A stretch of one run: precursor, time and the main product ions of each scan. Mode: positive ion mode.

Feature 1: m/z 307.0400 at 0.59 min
Peak m/z | rel_int
84.0811 | 14
140.0075 | 15
142.0774 | 19
169.0652 | 21
170.0723 | 102
179.0437 | 18
186.8319 | 16
189.0278 | 24
201.0519 | 15
205.0417 | 164
206.0535 | 71
207.0387 | 999
208.0420 | 293
288.0269 | 21
289.0121 | 25
292.2830 | 15
307.0402 | 60

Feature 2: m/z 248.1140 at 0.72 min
Peak m/z | rel_int
61.0208 | 23
84.9600 | 263
174.8998 | 106
192.9111 | 270
210.9215 | 94
215.0807 | 30
217.0947 | 22
220.9065 | 48
224.9270 | 49
230.1030 | 178
237.9083 | 28
238.9155 | 32
248.1142 | 999

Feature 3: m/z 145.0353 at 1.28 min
Peak m/z | rel_int
56.9654 | 17
60.9425 | 13
62.9294 | 125
72.0811 | 23
78.9975 | 32
84.9599 | 616
85.9629 | 14
86.9558 | 14
97.0077 | 31
100.1125 | 12
102.9062 | 12
102.9705 | 104
103.9558 | 72
104.0089 | 23
117.0695 | 18
121.9663 | 823
122.0193 | 999
145.0363 | 26

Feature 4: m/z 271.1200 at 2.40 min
Peak m/z | rel_int
84.9599 | 111
89.9444 | 47
174.9010 | 77
175.1106 | 51
187.8769 | 61
192.9111 | 244
210.9203 | 60
227.0891 | 58
248.9000 | 80
271.1168 | 999

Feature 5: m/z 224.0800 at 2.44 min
Peak m/z | rel_int
67.0547 | 76
95.0497 | 10
125.0154 | 854
126.0187 | 31
138.9946 | 25
141.0106 | 31
144.0937 | 12
151.0311 | 35
153.0700 | 34
154.0778 | 14
163.0311 | 92
165.0111 | 45
177.0443 | 13
179.0624 | 639
180.0656 | 30
189.0466 | 114
206.0736 | 124
207.0575 | 999
208.0604 | 53
224.0838 | 225

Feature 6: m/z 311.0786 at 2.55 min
Peak m/z | rel_int
83.1106 | 35
104.1082 | 46
126.1250 | 42
159.8073 | 38
293.1393 | 48
293.1926 | 55
311.0789 | 999

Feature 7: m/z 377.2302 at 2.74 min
Peak m/z | rel_int
65.9811 | 42
86.0968 | 83
113.1147 | 57
152.1200 | 66
280.9305 | 76
377.2340 | 999

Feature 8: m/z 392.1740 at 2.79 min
Peak m/z | rel_int
80.9044 | 71
86.9784 | 69
115.0422 | 69
149.0236 | 84
155.0867 | 94
173.0975 | 106
211.1490 | 150
229.1603 | 420
247.1694 | 999
248.1723 | 81
275.1653 | 261
293.1743 | 123

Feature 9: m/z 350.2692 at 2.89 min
Peak m/z | rel_int
58.0657 | 72
63.9145 | 38
77.1047 | 38
81.0702 | 48
86.0965 | 54
91.0543 | 602
258.2069 | 101
350.2715 | 999

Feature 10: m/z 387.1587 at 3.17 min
Peak m/z | rel_int
53.9054 | 17
95.0856 | 18
110.0266 | 23
138.0913 | 34
166.0857 | 144
168.1016 | 22
180.1022 | 999
181.1056 | 80
226.0857 | 24
245.1653 | 38
255.1311 | 23
262.0745 | 31
305.1863 | 114

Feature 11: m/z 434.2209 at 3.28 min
Peak m/z | rel_int
56.0439 | 59
71.0104 | 55
77.9442 | 65
98.0332 | 64
99.0632 | 65
104.8556 | 82
132.1623 | 67
150.8425 | 59
220.2565 | 69
244.3021 | 78
253.1953 | 374
271.2052 | 411
299.2003 | 999
300.2039 | 85
317.2111 | 349
434.2147 | 69

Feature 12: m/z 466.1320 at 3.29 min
Peak m/z | rel_int
100.0014 | 34
137.0044 | 35
236.0600 | 219
254.0698 | 414
343.1330 | 346
361.1439 | 999
362.1476 | 86
379.1538 | 370

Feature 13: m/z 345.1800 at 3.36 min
Peak m/z | rel_int
173.9608 | 37
178.0841 | 72
190.0840 | 189
239.0246 | 41
281.0694 | 51
327.1677 | 999
327.2025 | 50
328.1720 | 65

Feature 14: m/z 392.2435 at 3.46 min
Peak m/z | rel_int
60.0451 | 118
81.0701 | 82
86.0968 | 254
91.0545 | 83
95.0860 | 74
100.0394 | 156
119.0856 | 322
137.0962 | 69
145.1014 | 333
149.0235 | 74
159.1175 | 70
171.1176 | 99
247.1700 | 238
251.1797 | 999
253.1956 | 399
262.1814 | 89
268.2073 | 83
269.1912 | 76
286.2166 | 151
297.1857 | 141
310.2170 | 566
311.2190 | 89
314.2114 | 145
315.1962 | 76
328.2269 | 532
356.2202 | 300
373.1996 | 93
374.2345 | 335

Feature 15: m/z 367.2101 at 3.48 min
Peak m/z | rel_int
107.0857 | 30
116.1577 | 29
119.0853 | 32
121.1015 | 41
147.1164 | 48
157.1030 | 36
199.1487 | 37
285.1527 | 44
285.1824 | 33
331.2270 | 110
333.3451 | 43
349.1995 | 39
358.3131 | 33
367.2092 | 999

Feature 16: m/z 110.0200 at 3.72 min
Peak m/z | rel_int
55.0550 | 12
67.0546 | 140
69.0703 | 16
72.9376 | 22
77.9991 | 134
79.0545 | 16
81.0702 | 50
83.0494 | 11
86.0066 | 21
87.0042 | 999
88.0043 | 52
90.9479 | 24
96.0094 | 117

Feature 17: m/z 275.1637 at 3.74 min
Peak m/z | rel_int
81.0699 | 101
95.0854 | 382
105.0697 | 80
107.0857 | 293
109.1014 | 76
119.0863 | 135
121.1015 | 253
131.0853 | 66
133.1015 | 71
135.0807 | 80
145.1015 | 172
147.0804 | 52
147.1166 | 179
159.1175 | 93
161.0600 | 497
161.0961 | 95
173.0961 | 74
173.1329 | 279
179.0699 | 57
201.1643 | 203
211.1486 | 58
215.1069 | 62
229.1589 | 999
229.1944 | 334
230.1619 | 91
239.1804 | 65
257.1906 | 161
275.1674 | 589

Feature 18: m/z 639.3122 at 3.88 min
Peak m/z | rel_int
91.9136 | 39
212.0659 | 549
213.0686 | 38
224.0660 | 678
225.0699 | 51
345.1552 | 999
346.1579 | 44
389.1456 | 618
470.2397 | 220
514.2274 | 400
639.3136 | 66

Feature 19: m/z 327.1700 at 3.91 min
Peak m/z | rel_int
81.0702 | 13
91.9128 | 12
93.0697 | 16
95.0857 | 18
105.0703 | 13
107.0855 | 15
114.1163 | 11
123.0803 | 14
133.1023 | 11
135.0802 | 12
145.1017 | 18
146.0571 | 12
147.0652 | 28
148.0733 | 27
159.1162 | 13
179.0860 | 12
202.0840 | 506
203.0881 | 20
227.0892 | 16
253.1955 | 23
327.1683 | 999

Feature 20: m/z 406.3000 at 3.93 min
Peak m/z | rel_int
81.0702 | 74
95.0857 | 128
97.0657 | 67
109.1018 | 58
119.0857 | 92
121.1016 | 75
131.0862 | 71
133.1009 | 60
147.1170 | 85
155.9485 | 55
159.1169 | 64
180.1012 | 81
185.1339 | 65
197.0285 | 66
333.2250 | 70
335.2350 | 67
352.2334 | 71
353.2493 | 123
406.2974 | 999

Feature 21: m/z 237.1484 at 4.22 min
Peak m/z | rel_int
71.0861 | 77
79.0547 | 98
91.0540 | 50
93.0699 | 105
95.0855 | 169
100.0663 | 51
107.0491 | 70
107.0856 | 86
117.0698 | 82
121.0648 | 120
121.1017 | 58
131.0854 | 63
151.1117 | 83
173.9788 | 53
174.8484 | 65
177.1277 | 999
191.1429 | 94
219.1383 | 214
237.1471 | 527

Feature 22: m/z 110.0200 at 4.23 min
Peak m/z | rel_int
67.0546 | 101
72.9375 | 29
77.9989 | 131
81.0702 | 35
86.0067 | 13
87.0042 | 999
88.0046 | 45
90.9478 | 17
96.0096 | 67
97.0099 | 16

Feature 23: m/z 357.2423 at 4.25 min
Peak m/z | rel_int
51.9803 | 65
67.9121 | 72
81.0702 | 195
90.9770 | 162
91.9123 | 108
93.0700 | 121
95.0858 | 168
105.0702 | 203
107.0861 | 158
119.0857 | 163
121.1012 | 115
123.0805 | 137
131.0856 | 122
133.1008 | 182
135.1167 | 137
145.1013 | 149
157.1018 | 167
159.1176 | 117
183.1179 | 124
321.2211 | 348
339.2324 | 775
339.2678 | 114
357.2375 | 999

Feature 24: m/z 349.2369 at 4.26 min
Peak m/z | rel_int
81.0701 | 361
85.0649 | 536
93.0702 | 270
95.0855 | 286
105.0700 | 270
107.0856 | 462
119.0855 | 318
121.1014 | 301
133.1012 | 400
145.1014 | 415
147.1169 | 674
157.1016 | 293
159.1169 | 400
161.1329 | 303
169.1020 | 159
171.1172 | 168
173.1328 | 317
253.1951 | 275
257.1897 | 471
271.2063 | 348
285.1844 | 380
287.2013 | 233
295.2054 | 642
303.1939 | 281
313.2157 | 902
331.1896 | 314
331.2269 | 999
349.2356 | 901

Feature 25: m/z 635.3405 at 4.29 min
Peak m/z | rel_int
91.9132 | 32
148.0733 | 214
179.1663 | 27
190.9843 | 23
202.0840 | 383
202.2485 | 24
204.0640 | 140
206.0791 | 255
287.8148 | 24
327.1686 | 139
329.1854 | 27
331.1627 | 999
332.1676 | 101
504.5952 | 29

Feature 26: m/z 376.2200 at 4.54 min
Peak m/z | rel_int
52.9015 | 113
81.0697 | 154
152.1334 | 137
216.7527 | 170
242.7869 | 148
284.8227 | 147
346.6566 | 171
357.2043 | 493
358.2087 | 175
376.2165 | 999

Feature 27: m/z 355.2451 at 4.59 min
Peak m/z | rel_int
57.0704 | 25
81.0701 | 35
93.0698 | 21
95.0856 | 32
105.0701 | 12
107.0858 | 27
109.1015 | 23
119.0857 | 30
121.1013 | 25
131.0862 | 13
133.1012 | 35
135.1169 | 32
145.1013 | 30
147.1169 | 36
159.1168 | 61
161.1333 | 38
173.1328 | 22
175.1486 | 12
199.1482 | 30
201.1644 | 22
213.1644 | 38
251.1789 | 22
269.1902 | 57
299.0746 | 22
315.1965 | 21
337.1774 | 999
338.1808 | 131
355.2476 | 812

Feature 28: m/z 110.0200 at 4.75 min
Peak m/z | rel_int
55.0547 | 13
67.0547 | 103
72.9374 | 36
77.9990 | 115
81.0701 | 14
86.0066 | 16
87.0042 | 999
88.0043 | 48
90.9479 | 35
96.0093 | 112
97.0096 | 12

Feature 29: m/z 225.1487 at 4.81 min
Peak m/z | rel_int
58.0656 | 52
162.0075 | 246
164.8772 | 67
182.9882 | 60
225.1479 | 999

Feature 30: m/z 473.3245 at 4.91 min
Peak m/z | rel_int
50.8955 | 52
81.0702 | 80
95.0858 | 102
109.1015 | 86
119.0855 | 79
143.1073 | 74
181.0865 | 88
273.1131 | 73
305.2389 | 69
448.3729 | 69
473.3218 | 999

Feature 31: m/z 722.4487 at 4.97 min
Peak m/z | rel_int
87.1082 | 27
150.8107 | 24
166.0862 | 60
168.1025 | 108
180.1020 | 999
181.1060 | 32
287.1756 | 40
305.1855 | 259
316.0201 | 28
406.6892 | 35
421.0445 | 31
430.2710 | 291
679.3412 | 36
696.1503 | 26

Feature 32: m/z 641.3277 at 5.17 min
Peak m/z | rel_int
202.0843 | 20
212.0660 | 329
224.0661 | 999
225.0699 | 48
315.1675 | 211
316.1704 | 19
337.1500 | 622
338.1527 | 54
349.1498 | 120
350.1533 | 10
641.3288 | 17

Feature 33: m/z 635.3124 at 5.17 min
Peak m/z | rel_int
50.0229 | 12
140.0686 | 19
164.0466 | 16
180.1024 | 77
206.0495 | 20
224.0598 | 199
242.0708 | 64
254.0715 | 17
331.1348 | 200
332.1409 | 19
343.1421 | 54
349.1438 | 999
350.1476 | 92
361.1453 | 22
367.1539 | 246
385.1437 | 84
456.2168 | 85
462.3227 | 21
492.2806 | 20
510.2300 | 163
511.2382 | 21

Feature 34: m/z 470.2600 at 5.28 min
Peak m/z | rel_int
80.9481 | 61
107.0855 | 10
147.1172 | 12
171.1379 | 12
180.1020 | 40
429.2311 | 307
429.2867 | 14
430.2370 | 47
447.2421 | 999
448.2453 | 134

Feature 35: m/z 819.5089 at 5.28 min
Peak m/z | rel_int
55.8918 | 19
70.0620 | 17
91.9117 | 42
303.9232 | 24
429.2307 | 310
447.2424 | 999
448.2460 | 105
486.3957 | 26

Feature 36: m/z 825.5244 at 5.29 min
Peak m/z | rel_int
96.8566 | 22
157.1129 | 29
275.0608 | 24
413.2654 | 133
435.2487 | 999
436.2515 | 120

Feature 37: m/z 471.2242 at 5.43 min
Peak m/z | rel_int
80.9481 | 619
81.0702 | 17
85.0648 | 20
95.0858 | 21
107.0855 | 14
109.1013 | 16
121.1013 | 14
159.1169 | 14
161.1342 | 10
187.1118 | 11
277.1314 | 11
413.2668 | 131
414.2696 | 14
429.2340 | 71
430.2367 | 39
435.2486 | 999
436.2522 | 150
443.8484 | 12
447.2430 | 129
448.2463 | 83
449.2518 | 12
453.3405 | 14
465.2541 | 64
466.2556 | 40
471.2252 | 45

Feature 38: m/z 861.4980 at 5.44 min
Peak m/z | rel_int
52.0397 | 52
80.9482 | 375
319.7551 | 74
413.2678 | 117
435.2489 | 999
436.2515 | 110
471.2263 | 360
584.7477 | 73

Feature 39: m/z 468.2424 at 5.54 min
Peak m/z | rel_int
80.9482 | 309
166.1146 | 39
184.0581 | 49
184.0739 | 265
255.0269 | 42
393.7288 | 48
427.2148 | 458
433.2332 | 174
445.2259 | 999
446.2296 | 66

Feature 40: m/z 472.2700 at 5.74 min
Peak m/z | rel_int
80.9481 | 999
413.2363 | 103
431.2463 | 134
432.2504 | 12
437.2640 | 135
449.2576 | 217
450.2598 | 42
467.2702 | 36

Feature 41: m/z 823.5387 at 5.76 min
Peak m/z | rel_int
85.1082 | 45
350.8236 | 50
395.2283 | 64
413.2368 | 369
414.2419 | 61
431.2479 | 589
432.2543 | 54
449.2575 | 999
467.2656 | 80
589.3610 | 52

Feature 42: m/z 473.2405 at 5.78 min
Peak m/z | rel_int
80.9481 | 999
82.9451 | 119
91.9095 | 11
91.9144 | 13
109.1015 | 12
111.8712 | 10
140.9455 | 11
203.1439 | 11
343.8369 | 13
354.9854 | 11
358.9948 | 11
413.2363 | 23
414.2387 | 19
431.2465 | 52
432.2550 | 38
435.2494 | 23
437.2639 | 106
449.2575 | 125
450.2593 | 59
467.2695 | 15
473.2401 | 60

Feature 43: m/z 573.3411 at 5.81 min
Peak m/z | rel_int
55.9427 | 17
91.9111 | 22
135.1158 | 20
146.0576 | 186
148.0733 | 215
184.0732 | 28
202.0839 | 999
203.0883 | 35
315.1678 | 582
327.1683 | 267
437.2602 | 30
573.3409 | 100

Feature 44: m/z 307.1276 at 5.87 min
Peak m/z | rel_int
53.9934 | 21
71.0732 | 22
90.9771 | 33
116.9363 | 31
121.8407 | 26
159.0395 | 622
178.8910 | 28
307.1279 | 999

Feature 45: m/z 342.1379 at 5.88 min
Peak m/z | rel_int
56.9793 | 85
81.0702 | 177
140.0601 | 105
189.0438 | 210
222.7528 | 131
301.1106 | 141
319.1233 | 999
320.1281 | 155
337.1336 | 201

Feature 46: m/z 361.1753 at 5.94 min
Peak m/z | rel_int
56.8958 | 60
62.0405 | 63
88.9627 | 63
137.0600 | 361
159.8247 | 68
172.8342 | 69
321.1837 | 275
331.3579 | 67
361.1759 | 999

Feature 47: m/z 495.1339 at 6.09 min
Peak m/z | rel_int
93.8883 | 32
115.8706 | 31
157.8668 | 37
184.0740 | 253
192.9973 | 33
359.1598 | 999
360.1662 | 117
406.9120 | 43

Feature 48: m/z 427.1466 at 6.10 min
Peak m/z | rel_int
60.9121 | 46
149.0962 | 347
165.0571 | 57
359.1609 | 999
360.1642 | 106

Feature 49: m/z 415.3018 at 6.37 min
Peak m/z | rel_int
56.0584 | 8
64.9778 | 19
80.9483 | 21
81.0701 | 17
90.9764 | 18
95.0855 | 15
109.1015 | 15
115.0366 | 356
132.9152 | 11
169.8182 | 10
179.9264 | 11
189.1642 | 11
250.2805 | 11
397.3094 | 23
415.3035 | 999

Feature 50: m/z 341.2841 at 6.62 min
Peak m/z | rel_int
81.0703 | 203
85.0651 | 59
93.0699 | 53
95.0853 | 76
107.0854 | 72
109.1012 | 61
111.0819 | 69
115.0878 | 52
121.1007 | 67
123.1169 | 84
135.1174 | 79
145.1015 | 125
147.1171 | 107
149.1327 | 80
159.1179 | 59
161.1326 | 62
173.1319 | 63
187.1481 | 98
201.1640 | 83
213.1636 | 197
227.1799 | 101
229.1962 | 69
240.1239 | 63
241.1964 | 94
248.9158 | 53
323.2740 | 960
324.2765 | 85
341.2865 | 999

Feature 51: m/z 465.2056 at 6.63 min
Peak m/z | rel_int
84.0082 | 38
115.0543 | 268
161.0596 | 173
179.0856 | 43
211.1120 | 82
224.0825 | 42
239.1069 | 999
325.9777 | 41

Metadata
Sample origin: Rattus norvegicus
Acquired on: Q Exactive
Preparation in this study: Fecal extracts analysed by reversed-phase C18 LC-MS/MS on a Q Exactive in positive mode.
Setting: chronic disruption of rhythms
Treatment: control diet
Material: feces
Dataset: ONR Primary - Rat - fecal
Keywords: ONR, Stool, metabolomics, sleep, GNPS
MassIVE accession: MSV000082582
